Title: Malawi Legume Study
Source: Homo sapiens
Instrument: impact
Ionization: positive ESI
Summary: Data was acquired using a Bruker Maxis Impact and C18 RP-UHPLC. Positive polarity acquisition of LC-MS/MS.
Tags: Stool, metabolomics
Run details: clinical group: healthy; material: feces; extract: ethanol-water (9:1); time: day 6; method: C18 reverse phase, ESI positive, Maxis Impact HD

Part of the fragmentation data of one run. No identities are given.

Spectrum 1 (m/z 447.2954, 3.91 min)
m/z 147.0241 8 | 249.0481 9 | 267.8434 9 | 330.0825 8 | 359.7116 9 | 398.9484 11 | 401.2752 15 | 405.2137 10 | 445.1149 8 | 447.2891 100.

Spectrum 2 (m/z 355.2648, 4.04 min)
m/z 137.1352 30 | 155.1444 35 | 167.0045 22 | 236.1781 20 | 240.9362 19 | 271.9032 19 | 275.9568 23 | 329.9243 19 | 342.9608 20 | 355.2617 100.

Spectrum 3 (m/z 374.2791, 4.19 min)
m/z 145.1052 23 | 147.1197 24 | 175.1541 25 | 211.1472 43 | 213.1613 21 | 247.1667 29 | 337.2500 22 | 355.2642 100 | 356.2624 37 | 374.2772 60.

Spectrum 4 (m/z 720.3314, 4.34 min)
m/z 180.1017 31 | 297.1267 10 | 298.1264 9 | 299.1402 100 | 300.1451 27 | 301.1539 36 | 302.1531 8 | 464.2185 33 | 587.2897 55 | 588.2873 30.

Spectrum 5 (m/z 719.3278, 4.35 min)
m/z 180.1019 13 | 298.1266 11 | 299.1411 100 | 300.1497 15 | 301.1576 43 | 464.2163 32 | 587.2877 67 | 588.2878 28 | 716.3071 7 | 719.3259 11.

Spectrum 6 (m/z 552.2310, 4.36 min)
m/z 395.2299 14 | 413.2422 28 | 414.2382 12 | 431.2427 18 | 432.2535 24 | 449.2632 12 | 493.1878 25 | 511.1979 29 | 529.2128 100 | 530.2161 13.

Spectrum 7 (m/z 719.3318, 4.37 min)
m/z 180.0999 11 | 299.1409 100 | 300.1513 14 | 301.1511 8 | 369.3660 9 | 433.2003 12 | 464.2157 13 | 485.0445 9 | 567.2899 11 | 587.2852 9.

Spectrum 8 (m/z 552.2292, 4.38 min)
m/z 136.9249 9 | 395.2206 12 | 413.2388 32 | 414.2405 9 | 431.2504 29 | 493.1997 24 | 511.1990 19 | 529.2145 100 | 530.2158 16 | 531.2187 16.

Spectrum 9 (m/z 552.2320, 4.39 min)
m/z 395.2236 18 | 413.2353 38 | 414.2414 9 | 431.2514 17 | 449.2732 11 | 493.1959 17 | 511.2062 37 | 512.2160 9 | 529.2134 100 | 530.2177 27.

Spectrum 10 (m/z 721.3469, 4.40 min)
m/z 180.1000 28 | 299.1357 8 | 301.1571 100 | 302.1596 18 | 466.2313 18 | 467.2505 12 | 589.3003 33 | 621.1025 9 | 644.9497 9 | 721.3492 14.

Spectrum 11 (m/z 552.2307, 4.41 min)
m/z 395.2276 24 | 396.2229 10 | 413.2368 52 | 414.2438 15 | 431.2498 14 | 493.1957 22 | 511.2055 58 | 529.2162 100 | 530.2231 35 | 531.2104 16.

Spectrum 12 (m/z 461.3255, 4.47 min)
m/z 145.0430 9 | 327.1481 9 | 355.1033 10 | 363.3092 10 | 373.2342 10 | 388.8818 10 | 402.9536 9 | 438.1708 9 | 447.2888 10 | 461.3226 100.

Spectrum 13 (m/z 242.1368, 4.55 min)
m/z 107.0857 24 | 121.1007 12 | 145.0738 14 | 161.1301 14 | 170.0803 20 | 183.0899 16 | 216.9380 10 | 224.1272 68 | 233.1331 100 | 242.1376 66.

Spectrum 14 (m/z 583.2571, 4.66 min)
m/z 181.0920 7 | 225.1051 8 | 271.1089 7 | 286.0760 6 | 297.1256 40 | 299.1350 15 | 325.1246 7 | 460.1538 8 | 462.2038 7 | 583.2523 100.

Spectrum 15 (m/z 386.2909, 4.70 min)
m/z 95.0868 10 | 108.0121 7 | 139.0100 8 | 184.0709 7 | 257.9744 7 | 282.9047 8 | 296.1500 8 | 356.1619 8 | 369.2455 7 | 386.2908 100.

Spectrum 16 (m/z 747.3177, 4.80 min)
m/z 248.9237 7 | 299.1394 100 | 300.1400 16 | 370.3695 7 | 399.3819 7 | 459.2388 8 | 461.1937 46 | 585.2639 8 | 663.6107 9 | 705.9753 7.

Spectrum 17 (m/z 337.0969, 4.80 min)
m/z 119.0882 69 | 150.8966 50 | 208.9794 76 | 233.1314 62 | 253.0237 53 | 272.9976 59 | 299.0915 47 | 315.1282 48 | 330.9306 100 | 333.1681 47.

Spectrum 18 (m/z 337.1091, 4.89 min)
m/z 85.0329 10 | 128.9882 17 | 292.9344 10 | 295.0523 10 | 301.0380 11 | 305.1371 10 | 308.9757 10 | 331.2198 17 | 333.1251 10 | 337.1076 100.

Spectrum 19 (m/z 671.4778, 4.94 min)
m/z 319.1949 8 | 337.2076 24 | 338.2128 4 | 355.2192 21 | 356.2234 5 | 373.2285 100 | 374.2311 22 | 375.2364 4 | 391.2384 5 | 671.4760 55.

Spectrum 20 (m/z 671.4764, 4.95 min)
m/z 319.1926 14 | 337.2060 21 | 355.2155 14 | 356.2196 8 | 373.2279 100 | 374.2319 18 | 375.2322 6 | 391.2375 14 | 425.3043 7 | 671.4764 31.

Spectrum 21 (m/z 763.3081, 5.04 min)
m/z 225.1048 4 | 241.1341 9 | 271.1480 6 | 299.1410 100 | 300.1463 26 | 475.1107 6 | 475.1698 74 | 476.1749 20 | 477.1795 5 | 761.3022 6.

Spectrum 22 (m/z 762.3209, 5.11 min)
m/z 240.1265 4 | 241.1340 12 | 271.1432 3 | 299.1408 83 | 300.1440 9 | 457.1632 4 | 475.1705 100 | 476.1747 24 | 477.1778 3 | 586.2711 4.

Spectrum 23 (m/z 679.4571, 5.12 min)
m/z 219.0895 8 | 275.0014 8 | 299.1407 12 | 385.3881 10 | 428.1201 11 | 450.0552 8 | 482.5560 9 | 560.6555 8 | 677.0651 10 | 679.4576 100.

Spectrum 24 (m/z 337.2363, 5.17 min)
m/z 84.9599 7 | 154.9327 5 | 196.9431 8 | 202.1853 6 | 211.1424 5 | 216.0557 7 | 232.8534 5 | 278.2738 5 | 328.0532 5 | 337.2351 100.

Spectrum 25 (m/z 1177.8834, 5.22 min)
m/z 339.2664 3 | 357.2806 100 | 358.2836 24 | 359.2843 4 | 375.2907 10 | 767.5808 3 | 785.5939 30 | 786.5956 16 | 787.6006 5.

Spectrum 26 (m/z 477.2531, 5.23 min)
m/z 413.2349 31 | 414.2456 12 | 425.1232 8 | 431.2461 36 | 432.2561 14 | 449.2575 100 | 450.2606 40 | 467.2737 28 | 468.2696 13 | 477.2523 10.

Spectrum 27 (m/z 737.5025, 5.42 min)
m/z 129.1048 3 | 140.9971 3 | 157.0874 3 | 257.0112 3 | 284.2879 2 | 551.0737 3 | 618.9047 3 | 631.0598 3 | 638.6147 3 | 737.5029 100.

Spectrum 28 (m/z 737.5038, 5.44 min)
m/z 175.1361 2 | 270.1666 2 | 270.9157 2 | 290.9104 2 | 438.2636 2 | 513.1398 2 | 513.7232 3 | 645.0297 2 | 713.6310 2 | 737.5017 100.

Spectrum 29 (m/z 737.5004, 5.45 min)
m/z 184.0728 3 | 219.2147 2 | 282.0295 3 | 433.9200 3 | 494.1299 2 | 511.0230 2 | 677.9871 3 | 683.2451 5 | 733.0720 4 | 737.5026 100.

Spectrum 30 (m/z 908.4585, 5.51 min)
m/z 122.0583 14 | 220.0384 21 | 276.0708 10 | 516.3078 74 | 517.3190 19 | 546.3129 12 | 547.3107 10 | 552.6648 9 | 890.3860 13 | 908.4610 100.
